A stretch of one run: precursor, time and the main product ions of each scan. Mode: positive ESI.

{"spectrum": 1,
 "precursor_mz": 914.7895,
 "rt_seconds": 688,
 "peak_list": [[165.091,111],[429.370,70],[486.428,222],[914.788,1000]]}

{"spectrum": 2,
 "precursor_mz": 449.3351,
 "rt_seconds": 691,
 "peak_list": [[59.063,865],[195.036,165],[197.040,44],[255.095,39],[449.339,1000]]}

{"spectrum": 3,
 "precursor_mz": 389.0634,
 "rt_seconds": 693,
 "peak_list": [[116.968,270],[195.036,1000],[371.054,198],[389.064,67]]}

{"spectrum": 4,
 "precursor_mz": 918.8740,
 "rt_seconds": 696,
 "peak_list": [[549.481,87],[575.503,233],[577.500,59],[577.526,63],[619.597,512],[621.614,555],[645.613,1000],[647.636,187],[673.648,122],[901.857,156],[918.873,992]]}

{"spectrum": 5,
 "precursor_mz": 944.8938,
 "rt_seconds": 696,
 "peak_list": [[573.481,33],[575.500,46],[601.512,111],[645.616,607],[647.631,651],[671.570,28],[671.629,359],[673.644,128],[927.866,176],[944.886,1000]]}

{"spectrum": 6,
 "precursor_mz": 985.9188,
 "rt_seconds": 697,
 "peak_list": [[59.064,67],[195.035,12],[604.545,29],[686.588,23],[686.626,52],[711.626,71],[712.632,32],[714.625,24],[968.885,28],[985.917,1000]]}

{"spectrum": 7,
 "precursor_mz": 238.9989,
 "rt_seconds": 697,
 "peak_list": [[77.039,71],[88.938,66],[105.034,251],[116.968,738],[117.971,173],[118.980,76],[163.074,586],[180.979,98],[195.038,63],[196.040,238],[197.042,582],[221.114,68],[221.150,68],[239.001,1000]]}

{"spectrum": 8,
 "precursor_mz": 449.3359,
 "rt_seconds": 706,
 "peak_list": [[59.063,934],[116.967,38],[195.035,132],[217.018,40],[254.995,43],[255.094,59],[373.059,49],[388.910,44],[449.337,1000]]}

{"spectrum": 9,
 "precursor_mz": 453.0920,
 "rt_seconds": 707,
 "peak_list": [[217.018,315],[259.065,1000],[453.092,291]]}

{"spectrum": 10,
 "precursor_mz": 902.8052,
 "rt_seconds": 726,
 "peak_list": [[601.513,50],[603.531,684],[605.542,66],[885.781,31],[902.809,1000]]}

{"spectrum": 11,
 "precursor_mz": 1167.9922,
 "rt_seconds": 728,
 "peak_list": [[429.371,1000],[445.366,362],[503.419,48],[1167.992,745]]}

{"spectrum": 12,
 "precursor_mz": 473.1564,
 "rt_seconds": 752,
 "peak_list": [[116.968,139],[195.036,797],[237.082,1000],[279.094,110],[473.158,222]]}

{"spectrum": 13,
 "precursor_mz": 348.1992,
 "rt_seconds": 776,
 "peak_list": [[113.060,1000],[195.036,215],[196.040,165],[237.084,170],[238.086,223],[239.237,167],[262.981,675],[263.014,168],[313.274,426],[331.002,171],[331.185,219],[331.239,210],[331.283,394],[348.203,893]]}

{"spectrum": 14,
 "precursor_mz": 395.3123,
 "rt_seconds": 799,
 "peak_list": [[59.063,233],[98.941,42],[140.987,59],[195.035,112],[201.044,817],[201.078,38],[219.054,81],[232.985,163],[250.991,47],[269.036,74],[293.000,41],[335.050,166],[336.062,39],[395.308,1000]]}

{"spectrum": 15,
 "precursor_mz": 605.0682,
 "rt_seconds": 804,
 "peak_list": [[217.018,1000],[411.046,847],[605.069,104]]}

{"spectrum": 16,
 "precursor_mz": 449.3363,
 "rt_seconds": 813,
 "peak_list": [[59.063,932],[195.035,119],[254.977,45],[255.097,41],[449.339,1000]]}

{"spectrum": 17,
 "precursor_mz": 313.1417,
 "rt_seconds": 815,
 "peak_list": [[59.063,70],[91.055,780],[105.030,68],[149.023,1000],[205.087,246],[269.034,88],[296.196,69],[313.143,347]]}

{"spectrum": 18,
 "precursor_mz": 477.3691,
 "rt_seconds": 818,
 "peak_list": [[59.063,677],[133.086,50],[195.036,257],[217.016,148],[223.022,103],[238.997,53],[283.223,136],[314.989,102],[356.934,54],[416.939,59],[416.985,135],[417.048,341],[460.280,124],[477.370,1000]]}

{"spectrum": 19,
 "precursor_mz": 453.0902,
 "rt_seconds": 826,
 "peak_list": [[217.018,307],[259.064,1000],[453.092,300]]}

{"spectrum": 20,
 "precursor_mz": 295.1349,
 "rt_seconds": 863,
 "peak_list": [[116.968,540],[134.979,65],[195.036,975],[237.083,1000]]}

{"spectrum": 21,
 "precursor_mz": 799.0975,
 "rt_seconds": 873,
 "peak_list": [[217.018,604],[411.047,1000],[587.061,62],[605.074,319],[799.104,191]]}

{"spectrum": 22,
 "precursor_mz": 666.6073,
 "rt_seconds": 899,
 "peak_list": [[369.351,1000],[666.617,290]]}

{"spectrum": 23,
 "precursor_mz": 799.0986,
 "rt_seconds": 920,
 "peak_list": [[217.018,623],[411.046,1000],[587.057,70],[605.073,313],[799.101,172]]}

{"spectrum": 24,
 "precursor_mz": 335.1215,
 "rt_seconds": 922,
 "peak_list": [[59.062,32],[141.102,20],[146.869,26],[149.021,18],[205.922,28],[217.017,56],[232.982,81],[233.985,27],[249.954,19],[256.966,159],[274.973,39],[277.036,18],[317.214,42],[335.126,1000]]}

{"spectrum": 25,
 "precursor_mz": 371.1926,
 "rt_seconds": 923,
 "peak_list": [[59.063,249],[116.968,498],[129.054,42],[134.979,53],[184.856,46],[195.035,1000],[268.265,51],[268.947,123],[293.005,62],[310.995,146],[329.008,251],[353.042,91]]}

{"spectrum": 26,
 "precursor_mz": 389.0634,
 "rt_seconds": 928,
 "peak_list": [[116.968,278],[134.979,41],[195.036,1000],[371.053,194],[389.064,69]]}

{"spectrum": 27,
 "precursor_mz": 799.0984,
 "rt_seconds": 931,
 "peak_list": [[217.018,604],[411.047,1000],[587.057,63],[605.074,304],[799.102,151]]}

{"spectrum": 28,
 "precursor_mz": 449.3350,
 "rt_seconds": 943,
 "peak_list": [[59.063,934],[195.037,115],[196.038,40],[255.092,44],[388.974,38],[449.337,1000]]}

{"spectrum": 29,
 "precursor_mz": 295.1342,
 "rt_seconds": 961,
 "peak_list": [[116.968,539],[134.979,63],[195.036,983],[237.083,1000]]}

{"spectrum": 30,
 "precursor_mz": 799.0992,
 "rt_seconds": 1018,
 "peak_list": [[217.018,586],[411.046,1000],[587.057,79],[605.072,321],[799.101,171]]}

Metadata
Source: Homo sapiens
Method: positive mode QTOF
Clinical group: bipolar disorder (type I)
Material: fasted plasma
Data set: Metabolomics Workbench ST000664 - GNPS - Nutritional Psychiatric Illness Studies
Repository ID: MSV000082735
